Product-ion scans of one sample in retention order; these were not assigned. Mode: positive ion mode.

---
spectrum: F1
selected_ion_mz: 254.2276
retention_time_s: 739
peakList:
  97.0586: 100
  95.0793: 71
  109.0989: 58
  91.0469: 40
  113.0560: 34
  105.0679: 30
  107.0880: 30
  93.0661: 20
  121.0981: 17
  120.0456: 14
  96.0805: 13
  119.0808: 13
  98.0576: 9
  131.0912: 9
  112.0726: 9
  92.0527: 9
  125.0598: 9
  111.0789: 9
  106.0785: 6
  123.0995: 6
  137.0956: 6
  133.1005: 6

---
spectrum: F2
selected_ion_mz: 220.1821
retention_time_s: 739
peakList:
  109.0523: 100
  103.0486: 94
  104.0507: 82
  91.0483: 41
  122.0568: 37
  105.0674: 32
  95.0847: 29
  90.0390: 25
  151.1016: 23
  101.0895: 23
  130.1217: 20
  117.0574: 18
  125.0725: 17
  107.1252: 17
  111.0940: 17
  121.1168: 16
  173.1118: 16
  93.0619: 14
  96.0684: 14
  116.0499: 14
  150.0981: 14
  131.0906: 13

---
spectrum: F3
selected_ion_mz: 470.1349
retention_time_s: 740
peakList:
  452.1235: 100
  453.1241: 28
  470.1345: 25
  426.1396: 11
  378.1521: 7
  454.1312: 5
  287.0797: 4
  468.1216: 4

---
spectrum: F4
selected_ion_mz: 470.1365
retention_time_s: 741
peakList:
  452.1226: 100
  378.1533: 31
  453.1278: 26
  470.1343: 23
  426.1414: 11
  379.1574: 8
  287.0807: 6
  454.1310: 6

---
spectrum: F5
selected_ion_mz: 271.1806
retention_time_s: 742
peakList:
  271.1767: 100
  91.0475: 66
  107.0736: 45
  97.0602: 37
  105.0732: 31
  95.0766: 31
  109.0942: 27
  135.1182: 18
  120.0410: 16
  136.0759: 15
  93.0640: 13
  121.1036: 9
  125.0968: 9
  254.0875: 9
  133.0991: 8
  123.0776: 7
  130.0649: 7
  96.0798: 7
  115.0536: 7
  92.0466: 6
  106.0692: 6
  119.0718: 6

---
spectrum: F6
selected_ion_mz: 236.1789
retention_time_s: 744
peakList:
  109.0508: 100
  122.0568: 55
  104.0454: 49
  91.0379: 20
  110.0549: 11
  117.0566: 11
  134.0654: 7
  105.0608: 7
  100.0731: 6
  118.0599: 6
  136.0720: 5
  115.0498: 5
  106.0683: 4
  126.0563: 4

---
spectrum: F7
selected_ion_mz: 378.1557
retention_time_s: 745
peakList:
  360.1733: 100
  132.0420: 50
  376.2379: 31
  361.1847: 24
  104.0457: 21
  307.1335: 19
  342.1595: 18
  376.1203: 17
  333.1742: 16
  359.1545: 12
  331.1518: 9
  343.1631: 9
  120.0404: 8
  105.0506: 8
  146.0664: 8
  290.1257: 7
  264.0639: 7
  100.0730: 6
  107.0990: 6
  362.1898: 6
  181.0678: 6
  329.0596: 6

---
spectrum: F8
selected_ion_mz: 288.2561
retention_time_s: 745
peakList:
  271.1807: 100
  272.1819: 18
  109.0990: 18
  95.0816: 16
  105.0625: 13
  91.0453: 9
  119.0795: 6
  120.0423: 5
  107.0888: 5
  123.1108: 5
  92.0455: 5
  252.2247: 5
  286.1524: 4
  122.1056: 4
  100.0704: 4

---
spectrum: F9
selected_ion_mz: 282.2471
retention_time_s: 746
peakList:
  91.0481: 100
  105.0700: 72
  95.0851: 61
  109.0922: 57
  280.1938: 48
  266.1059: 45
  107.0790: 40
  99.0796: 32
  121.0629: 32
  263.2187: 31
  93.0653: 29
  263.0726: 28
  264.1853: 28
  102.0351: 27
  116.0589: 26
  280.0947: 26
  118.0306: 23
  104.9830: 23
  265.1757: 22
  124.0706: 20
  101.0650: 20
  103.0459: 19

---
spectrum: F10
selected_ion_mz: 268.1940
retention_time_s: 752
peakList:
  105.0633: 100
  109.0981: 97
  91.0454: 79
  107.0823: 63
  95.0776: 56
  123.0808: 45
  117.0583: 23
  97.0588: 23
  133.1004: 23
  103.0507: 18
  93.0602: 17
  96.0814: 16
  110.1001: 15
  125.0916: 15
  115.0522: 15
  121.0959: 15
  129.0704: 14
  106.0671: 13
  147.1084: 10
  94.0622: 10
  141.0964: 9
  145.1035: 9

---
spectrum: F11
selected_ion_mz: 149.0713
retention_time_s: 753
peakList:
  132.0473: 100
  105.0252: 44
  104.0382: 28
  88.9682: 25
  133.0586: 24
  133.9844: 8

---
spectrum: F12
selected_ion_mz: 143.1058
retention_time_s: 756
peakList:
  113.0259: 100
  112.0172: 64
  114.0577: 32
  129.0631: 26
  126.9222: 9
  127.0951: 6

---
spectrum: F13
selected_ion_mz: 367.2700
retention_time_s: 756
peakList:
  120.0413: 100
  305.0927: 90
  330.0924: 79
  333.1001: 76
  304.1102: 68
  348.1071: 64
  320.0977: 62
  103.0439: 58
  351.1004: 51
  302.0854: 48
  351.2261: 47
  322.1339: 47
  365.1683: 45
  263.1331: 44
  332.2196: 43
  132.0398: 43
  350.1159: 43
  309.0939: 41
  323.0933: 39
  330.2087: 38
  106.0642: 36
  315.1979: 35

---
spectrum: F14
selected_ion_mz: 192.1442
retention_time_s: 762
peakList:
  105.0738: 100
  103.0537: 50
  133.0931: 50
  91.0534: 49
  120.0579: 48
  122.0919: 44
  106.0727: 37
  107.0619: 33
  94.0652: 32
  96.0808: 29
  95.0719: 26
  109.0783: 26
  108.0693: 25
  116.0529: 24
  104.0410: 23
  112.0769: 22
  93.0628: 22
  123.1388: 20
  96.0357: 19
  152.1611: 18
  124.0635: 18
  115.0517: 17

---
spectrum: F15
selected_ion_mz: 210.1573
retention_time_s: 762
peakList:
  105.0667: 100
  91.0480: 43
  103.0500: 38
  96.0737: 35
  117.0578: 27
  133.0991: 27
  108.0797: 23
  124.0753: 19
  115.0535: 19
  98.0508: 19
  192.1361: 17
  110.0573: 16
  106.0652: 15
  94.0587: 15
  95.0784: 14
  112.0740: 14
  150.1271: 12
  107.0700: 11
  104.0555: 9
  118.0708: 8
  140.0411: 8
  111.0664: 7

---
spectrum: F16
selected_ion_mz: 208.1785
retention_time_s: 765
peakList:
  96.0742: 100
  124.0753: 27
  98.0599: 25
  95.0792: 19
  117.0587: 18
  105.0684: 17
  94.0598: 16
  112.0741: 15
  107.0793: 12
  133.0933: 10
  91.0487: 10
  103.0515: 10
  93.0653: 9
  109.0914: 8
  125.0710: 8
  104.0554: 7
  109.0451: 7
  110.0586: 6
  97.0792: 5
  108.0822: 5
  138.0992: 4

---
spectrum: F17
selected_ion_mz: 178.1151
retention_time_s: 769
peakList:
  104.0471: 100
  118.0550: 57
  105.0668: 52
  111.0782: 52
  91.0331: 48
  116.0440: 38
  123.0494: 37
  121.0637: 36
  92.0369: 35
  103.0523: 35
  176.0682: 34
  107.0906: 33
  122.0540: 33
  109.0472: 32
  120.0381: 31
  136.0759: 29
  133.0783: 28
  137.0640: 27
  93.0408: 27
  117.0563: 26
  94.0610: 25
  119.1042: 23

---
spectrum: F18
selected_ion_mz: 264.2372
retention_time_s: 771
peakList:
  95.0785: 100
  91.0480: 59
  109.1006: 55
  107.0814: 44
  105.0670: 21
  96.0767: 17
  264.2378: 15
  93.0613: 13
  106.0724: 13
  117.0684: 11
  133.0945: 10
  123.1158: 8
  97.0795: 8
  98.0973: 8
  114.0878: 7
  111.0727: 7
  108.0946: 7
  110.1032: 6
  132.0815: 6
  135.1072: 6
  119.0819: 6
  131.0779: 5

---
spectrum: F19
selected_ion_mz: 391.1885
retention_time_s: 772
peakList:
  331.1678: 100
  332.1738: 18
  391.1871: 16
  321.1497: 16
  354.2785: 12
  373.1847: 7
  303.1403: 7
  100.0683: 7
  261.1255: 6
  337.2479: 6
  333.1649: 5
  292.0958: 5

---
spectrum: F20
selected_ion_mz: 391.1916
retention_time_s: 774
peakList:
  331.1685: 100
  332.1701: 17
  391.1912: 15
  321.1481: 13
  261.1306: 9
  373.1901: 6
  303.1362: 5
  333.1674: 5
  354.2756: 4

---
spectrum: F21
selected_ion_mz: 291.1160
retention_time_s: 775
peakList:
  291.1141: 100
  273.1014: 13
  273.1958: 13
  274.1901: 4
  256.1664: 3
  95.0785: 3
  263.1189: 2
  103.0505: 2
  105.0603: 2
  120.0426: 2
  276.0918: 2
  272.0818: 1
  115.0481: 1
  118.0511: 1
  155.0568: 1
  92.0379: 1
  117.0732: 1
  160.0722: 1
  277.0918: 1
  275.1948: 1
  144.0790: 1
  247.1126: 1

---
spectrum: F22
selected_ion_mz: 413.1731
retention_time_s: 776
peakList:
  413.1751: 100
  398.1039: 6
  395.1842: 5
  377.1326: 3
  411.3068: 3
  279.0990: 3
  331.1599: 3
  91.0496: 2
  310.1396: 2
  303.1284: 2
  120.0435: 2
  378.1464: 2
  352.1107: 2
  98.0939: 2
  351.1345: 2
  398.2592: 2
  280.2361: 2
  297.0831: 2
  380.3271: 2
  394.1341: 2
  353.1803: 2
  274.0880: 2

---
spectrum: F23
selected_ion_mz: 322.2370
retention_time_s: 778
peakList:
  322.2343: 100
  320.2179: 22
  288.2312: 5
  306.2366: 2
  281.0927: 2
  306.0679: 2
  105.0795: 2
  304.2030: 1
  263.0718: 1
  107.0753: 1
  133.1089: 1
  304.1398: 1
  264.2139: 1
  286.1675: 1
  287.2136: 1
  116.0464: 1
  302.0950: 1
  260.1184: 1

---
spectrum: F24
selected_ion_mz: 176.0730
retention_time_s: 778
peakList:
  104.0504: 100
  115.0439: 44
  103.0546: 33
  130.0566: 28
  91.0494: 25
  158.0647: 23
  117.0771: 20
  118.0547: 19
  159.0803: 19
  109.0715: 17
  105.0484: 14
  116.0537: 9
  103.9369: 6

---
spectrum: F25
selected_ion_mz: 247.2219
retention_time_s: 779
peakList:
  116.1021: 100
  95.0790: 43
  105.0675: 40
  107.0807: 36
  102.0345: 34
  130.1184: 29
  120.0385: 29
  109.0858: 23
  130.0334: 21
  114.0972: 18
  91.0501: 17
  121.0966: 16
  127.0321: 16
  150.0658: 16
  117.0756: 15
  147.1073: 15
  136.0711: 15
  149.1193: 15
  123.0823: 14
  220.0721: 14
  108.0415: 14
  97.0616: 14

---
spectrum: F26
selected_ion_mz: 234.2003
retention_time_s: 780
peakList:
  109.0488: 100
  104.0457: 90
  122.0572: 51
  91.0394: 23
  123.0604: 22
  115.0549: 18
  117.1115: 15
  105.0514: 12
  92.0443: 11
  141.0569: 10
  136.0685: 10
  116.1097: 10
  100.0729: 9
  106.0640: 8
  134.0528: 8
  110.0543: 7
  103.0541: 7
  116.0464: 7
  153.0671: 6
  155.0638: 6
  108.0384: 6
  128.0586: 6

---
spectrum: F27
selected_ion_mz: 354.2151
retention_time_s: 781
peakList:
  337.1904: 100
  354.2158: 71
  338.1911: 25
  120.0410: 5

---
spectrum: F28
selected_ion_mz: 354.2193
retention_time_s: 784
peakList:
  337.1912: 100
  354.2194: 69
  338.1953: 22
  120.0408: 10

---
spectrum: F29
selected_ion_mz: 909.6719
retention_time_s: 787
peakList:
  399.3447: 100
  398.3396: 70
  400.3484: 41
  401.3481: 5

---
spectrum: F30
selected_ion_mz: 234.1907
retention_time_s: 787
peakList:
  109.0473: 100
  122.0608: 84
  91.0444: 63
  117.0608: 56
  100.0744: 41
  116.1021: 35
  115.0513: 30
  92.0415: 16
  234.1877: 16
  215.0982: 16
  97.0563: 14
  118.1428: 12
  104.0464: 12
  105.0782: 12
  118.0461: 12
  90.0513: 12
  159.1118: 11
  146.0502: 11
  141.0575: 10
  102.0351: 10
  127.0513: 10
  119.0885: 9

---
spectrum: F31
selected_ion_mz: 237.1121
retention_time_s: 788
peakList:
  91.0496: 100
  130.0355: 87
  102.0323: 48
  92.0522: 38
  120.0402: 38
  129.0398: 36
  105.0303: 36
  132.0441: 35
  109.0472: 32
  100.0663: 31
  95.0296: 27
  116.1037: 27
  98.0560: 26
  136.0676: 16
  122.0542: 16
  121.0510: 15
  138.0794: 14
  94.0581: 13
  103.0575: 13
  118.0662: 13
  218.1260: 13
  191.0602: 12

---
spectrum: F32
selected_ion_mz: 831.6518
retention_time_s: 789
peakList:
  398.3406: 100
  399.3445: 51
  428.2743: 39
  429.2776: 8
  400.3483: 7

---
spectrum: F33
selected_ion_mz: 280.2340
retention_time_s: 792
peakList:
  105.0675: 100
  91.0483: 43
  95.0780: 41
  119.0781: 22
  107.0839: 18
  103.0494: 14
  109.0879: 13
  117.0623: 12
  121.0684: 12
  106.0792: 10
  123.0821: 9
  280.2327: 9
  93.0635: 8
  96.0690: 8
  131.0874: 8
  97.0639: 8
  263.2179: 7
  111.1029: 7
  133.0981: 7
  104.0144: 6
  130.0705: 6
  110.0943: 6

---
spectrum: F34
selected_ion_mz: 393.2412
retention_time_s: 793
peakList:
  132.0398: 100
  98.0919: 32
  375.2406: 24
  150.0541: 20
  133.0443: 19
  338.2192: 17
  119.0801: 17
  357.2263: 17
  391.3379: 16
  120.0398: 14
  322.1911: 14
  340.2001: 13
  95.0846: 13
  91.0426: 13
  107.0784: 12
  378.2775: 11
  376.2444: 10
  106.0626: 10
  131.0785: 10
  375.1413: 9
  333.1683: 9
  339.2664: 9

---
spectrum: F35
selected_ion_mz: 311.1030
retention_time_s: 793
peakList:
  277.2166: 100
  291.0831: 91
  275.2010: 88
  309.0778: 70
  116.0446: 55
  292.2314: 48
  293.2133: 35
  105.0637: 34
  294.2337: 32
  292.0838: 30
  117.0603: 27
  309.2265: 26
  295.2409: 25
  146.0536: 23
  107.0806: 21
  293.0703: 19
  294.0755: 17
  277.0915: 16
  276.0751: 16
  182.0881: 16
  99.0772: 15
  132.1184: 15

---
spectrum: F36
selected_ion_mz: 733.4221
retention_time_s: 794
peakList:
  328.1303: 100
  398.3439: 30
  330.1232: 29
  311.1019: 27
  406.2911: 24
  294.2395: 22
  329.1413: 13
  407.2932: 10
  353.2551: 8
  312.2409: 7
  330.2510: 7
  164.0700: 7
  399.3409: 6
  146.0584: 6
  310.2408: 6
  310.1137: 5
  352.2505: 5
  326.1243: 5
  312.0946: 4

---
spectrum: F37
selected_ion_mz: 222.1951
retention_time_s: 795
peakList:
  96.0741: 100
  91.0464: 31
  110.0942: 20
  107.0799: 19
  115.0430: 19
  124.0832: 18
  95.0845: 15
  98.0584: 14
  111.0911: 14
  101.0924: 13
  103.0520: 13
  105.0631: 13
  108.0337: 12
  112.0701: 12
  125.1102: 11
  93.0574: 10
  120.0317: 10
  109.0940: 10
  129.0536: 9
  97.0838: 9
  113.0770: 9
  149.0871: 9

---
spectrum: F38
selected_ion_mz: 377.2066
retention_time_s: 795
peakList:
  132.0428: 100
  359.1996: 17
  375.2302: 16
  358.1996: 15
  104.0464: 14
  340.1894: 11
  342.1857: 8
  105.0346: 8
  115.0387: 8
  133.0466: 8
  150.0579: 8
  341.2057: 5
  357.2243: 5
  360.2091: 4

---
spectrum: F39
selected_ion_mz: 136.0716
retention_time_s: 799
peakList:
  91.0467: 100
  120.0203: 11
  120.9721: 5

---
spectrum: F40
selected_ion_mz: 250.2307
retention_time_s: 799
peakList:
  91.0480: 100
  116.1029: 33
  136.0740: 19
  95.0783: 17
  105.0626: 16
  109.0944: 14
  92.0468: 11
  120.0434: 9
  104.0439: 8
  100.0695: 6
  122.0545: 6
  112.0721: 6
  134.0504: 5
  146.0197: 5
  111.0509: 5
  113.0407: 4
  143.0661: 4

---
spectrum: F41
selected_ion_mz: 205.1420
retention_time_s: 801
peakList:
  130.0618: 100
  146.0612: 89
  116.1068: 81
  104.0490: 79
  91.0460: 41
  93.0699: 40
  117.0603: 33
  103.0547: 31
  120.0268: 31
  190.0656: 28
  132.0488: 26
  105.0707: 25
  108.0927: 24
  156.0434: 22
  93.0272: 21
  129.0912: 20
  115.0359: 20
  102.0395: 19
  131.0777: 19
  95.0441: 19
  147.0651: 19
  92.0354: 17

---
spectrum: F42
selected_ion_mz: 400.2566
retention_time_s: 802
peakList:
  398.3402: 100
  98.0908: 11

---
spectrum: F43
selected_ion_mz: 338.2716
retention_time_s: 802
peakList:
  303.2260: 100
  292.1173: 35
  319.1258: 35
  105.0664: 34
  336.2172: 32
  320.1109: 26
  321.2472: 26
  91.0474: 25
  264.1158: 24
  278.1094: 23
  107.1025: 20
  302.2408: 19
  336.1323: 18
  285.2144: 16
  120.0438: 16
  277.1740: 15
  295.1716: 15
  184.0876: 14
  149.0235: 13
  280.2308: 13
  287.2020: 13
  323.0995: 13

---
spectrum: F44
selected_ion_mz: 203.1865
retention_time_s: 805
peakList:
  116.1070: 100
  104.0438: 41
  115.0511: 41
  137.0679: 25
  133.0168: 22
  144.0928: 20
  120.0423: 19
  129.0717: 18
  118.0561: 17
  121.0854: 17
  110.9841: 16
  132.0475: 16
  100.0737: 14
  102.0768: 13
  105.0567: 11
  104.8805: 10
  128.0598: 8
  91.0564: 7
  130.0552: 5

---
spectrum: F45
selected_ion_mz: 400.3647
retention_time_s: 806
peakList:
  398.3401: 100
  98.0916: 68
  99.0948: 6

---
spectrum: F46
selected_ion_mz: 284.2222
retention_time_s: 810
peakList:
  105.0663: 100
  91.0482: 81
  107.0809: 48
  97.0600: 38
  93.0628: 37
  95.0776: 34
  119.0808: 31
  104.0441: 30
  135.1129: 28
  117.0657: 28
  266.2065: 25
  133.0975: 25
  109.0971: 25
  99.0750: 22
  121.0989: 22
  111.0752: 19
  149.1288: 17
  147.1063: 12
  115.0471: 12
  106.0721: 11
  131.0840: 11
  129.0680: 10

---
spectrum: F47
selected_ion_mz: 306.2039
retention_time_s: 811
peakList:
  306.2054: 100
  290.2288: 15
  105.0291: 14
  273.1968: 13
  91.0438: 10
  96.0700: 10
  287.1949: 8
  271.1626: 6
  263.1085: 6
  132.0423: 6
  304.1308: 6
  289.0865: 5
  287.0761: 5
  290.0941: 5
  93.0487: 4
  140.0841: 4
  146.0562: 4
  97.0032: 4
  251.1862: 4
  153.1179: 4
  256.2396: 4
  126.0290: 4

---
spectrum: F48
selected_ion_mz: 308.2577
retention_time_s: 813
peakList:
  96.0744: 100
  290.2318: 97
  105.0619: 82
  273.1762: 78
  275.1973: 73
  291.1902: 55
  292.2061: 53
  109.0943: 42
  289.1922: 35
  107.0858: 34
  108.0661: 29
  274.2162: 29
  306.1934: 29
  248.2522: 25
  263.1104: 25
  92.0407: 23
  104.0454: 19
  290.0865: 18
  112.0954: 17
  91.0484: 17
  95.0421: 17
  103.0382: 17

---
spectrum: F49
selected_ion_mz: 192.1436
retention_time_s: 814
peakList:
  105.0673: 100
  91.0510: 28
  103.0493: 20
  115.0554: 20
  108.0721: 17
  117.0719: 13
  95.0784: 12
  109.0792: 11
  104.0472: 10
  106.0736: 10
  96.0409: 10
  94.0631: 9
  133.0934: 9
  100.0711: 8
  112.0720: 8
  120.0489: 7
  107.0666: 6
  110.0552: 6
  92.0502: 5
  124.0876: 5
  102.0369: 5
  119.0959: 5

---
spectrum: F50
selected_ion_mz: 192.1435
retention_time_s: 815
peakList:
  105.0667: 100
  103.0488: 24
  106.0747: 14
  91.0487: 12
  95.0806: 5
  108.0735: 5
  96.0452: 4

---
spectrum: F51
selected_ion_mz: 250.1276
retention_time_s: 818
peakList:
  134.0444: 100
  107.0322: 52
  182.0549: 36
  109.0477: 25
  150.0001: 18
  108.0389: 11
  135.0467: 8
  119.0321: 6
  165.0249: 5
  125.0038: 5
  183.0536: 4

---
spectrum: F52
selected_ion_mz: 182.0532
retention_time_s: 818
peakList:
  134.0395: 100
  98.9762: 65
  107.0288: 54
  109.0543: 46
  91.0490: 41
  107.0809: 40
  108.0711: 38
  149.9953: 32
  124.1391: 30
  165.0117: 30
  93.0696: 29
  123.1001: 29
  152.1101: 29
  167.0485: 26
  114.1096: 25
  85.0504: 20
  86.0340: 20
  139.0972: 17
  113.0494: 16
  97.0515: 8
  107.1469: 8
  122.0931: 5

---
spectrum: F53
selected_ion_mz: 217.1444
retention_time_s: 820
peakList:
  120.0423: 100
  104.0469: 38
  92.0370: 35
  102.0873: 34
  119.0351: 29
  118.0423: 24
  132.0653: 22
  100.0742: 20
  131.0555: 19
  116.0999: 17
  105.0593: 13
  133.0458: 8
  115.0503: 6
  137.0411: 5
  173.0648: 5
  145.0389: 5
  94.0249: 5
  117.0532: 5
  160.0572: 5

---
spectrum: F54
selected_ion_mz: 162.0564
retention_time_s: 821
peakList:
  105.0647: 100
  103.0535: 15
  94.0313: 10
  107.0598: 9
  91.0445: 7
  92.0411: 7
  144.0782: 6
  120.0385: 6

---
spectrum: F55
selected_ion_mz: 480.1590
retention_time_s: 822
peakList:
  343.1057: 100
  411.3088: 72
  480.1584: 67
  429.3092: 61
  297.1012: 51
  325.0963: 45
  344.1128: 41
  105.0651: 31
  412.2909: 31
  394.2663: 26
  465.3161: 19
  326.0966: 19
  337.2535: 19
  315.1092: 18
  298.0930: 16
  430.3041: 15
  346.1125: 15
  323.1331: 14
  345.1152: 13
  465.1462: 13
  447.3083: 12
  366.2621: 12

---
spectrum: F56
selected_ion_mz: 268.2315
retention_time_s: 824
peakList:
  95.0793: 100
  107.0843: 62
  105.0683: 39
  97.0592: 38
  109.1069: 34
  223.2136: 34
  91.0481: 34
  121.0987: 30
  113.0515: 29
  123.1074: 29
  251.2070: 22
  93.0716: 18
  135.1151: 18
  98.0662: 17
  99.0777: 15
  111.1147: 14
  149.1225: 13
  266.2033: 11
  133.0900: 11
  153.1145: 9
  119.0745: 9
  252.1692: 8

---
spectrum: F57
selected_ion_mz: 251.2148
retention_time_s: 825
peakList:
  107.0322: 100
  134.0432: 82
  109.0502: 35
  91.0485: 30
  182.0531: 28
  116.1077: 27
  136.0791: 19
  108.0359: 13
  135.0434: 13
  105.0662: 9
  122.0599: 8
  119.0308: 6
  111.0360: 6
  106.0475: 6
  92.0216: 6
  125.0025: 5
  152.0615: 5
  103.0501: 5
  96.9805: 5
  165.0210: 5
  104.0519: 5
  121.0541: 5

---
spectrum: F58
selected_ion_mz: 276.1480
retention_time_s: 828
peakList:
  155.0706: 100
  105.0639: 53
  258.1804: 32
  156.0719: 29
  126.0889: 22
  93.0655: 20
  146.0514: 17
  121.0549: 14
  95.0814: 13
  259.1380: 12
  108.0323: 12
  158.0891: 12
  97.0490: 11
  98.0911: 11
  100.0752: 11
  107.0948: 11
  202.0610: 11
  123.0510: 10
  111.1126: 10
  147.0288: 10
  173.0879: 10
  175.0882: 9

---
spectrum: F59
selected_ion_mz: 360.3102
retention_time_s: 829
peakList:
  360.3096: 100
  325.1855: 9
  283.0797: 5
  326.1784: 5
  95.0754: 5
  344.3026: 4
  103.0590: 4
  343.1339: 4
  102.0962: 4
  358.1603: 4
  304.2038: 4
  267.1210: 4
  341.1791: 4
  105.0482: 4
  130.0618: 4
  289.0857: 3
  342.1205: 3
  157.0587: 3
  290.1606: 3
  327.0894: 3
  308.1675: 3
  184.0797: 3

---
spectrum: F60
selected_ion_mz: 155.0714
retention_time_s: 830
peakList:
  112.5282: 100
  91.0520: 26
  95.0805: 23
  130.0329: 22
  126.4787: 5

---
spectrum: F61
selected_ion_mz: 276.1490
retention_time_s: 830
peakList:
  155.0709: 100
  258.1761: 51
  91.0544: 39
  259.1299: 39
  95.0789: 38
  143.0840: 34
  156.0752: 30
  121.0303: 22
  96.0890: 21
  111.0028: 21
  105.0629: 20
  123.0751: 20
  132.0288: 19
  145.0793: 17
  257.1447: 17
  93.0374: 16
  131.0884: 16
  176.0784: 16
  108.0761: 15
  260.1974: 15
  117.0613: 14
  120.0829: 14

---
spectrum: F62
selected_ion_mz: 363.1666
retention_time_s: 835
peakList:
  326.2223: 100
  344.2424: 80
  120.0443: 58
  343.2550: 56
  330.2261: 56
  325.2248: 50
  346.1076: 43
  256.0926: 40
  346.1830: 40
  269.1288: 39
  295.2686: 39
  327.2153: 33
  107.0799: 32
  298.2130: 31
  361.2273: 31
  347.1281: 28
  277.1904: 27
  329.0731: 26
  328.1107: 26
  331.2079: 25
  268.1415: 24
  104.0492: 23

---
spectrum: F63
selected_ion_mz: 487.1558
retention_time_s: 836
peakList:
  487.1583: 100
  485.1685: 8
  343.0882: 7
  468.1721: 6
  471.2061: 6
  470.2512: 6
  297.0598: 5
  306.0962: 5
  350.2146: 5
  472.1447: 5
  132.0398: 5
  307.1078: 5
  314.1141: 5
  341.1002: 5
  349.0982: 4
  311.0785: 4
  93.0651: 4
  389.1590: 4
  390.1747: 4
  352.0519: 4
  398.3090: 4
  333.0869: 4

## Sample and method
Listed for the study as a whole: Salinispora, Pseudomonas stutzeri, Pseudomonas plecoglossicida, Bacillus velezensis
Instrument: micrOTOF-Q II
Preparation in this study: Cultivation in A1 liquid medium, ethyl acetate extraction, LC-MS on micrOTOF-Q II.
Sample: material: culture extract; extract: ethyl acetate; medium: A1 liquid medium
Title: Dataset Creation from GNPS Molcular Networking - LOTE03
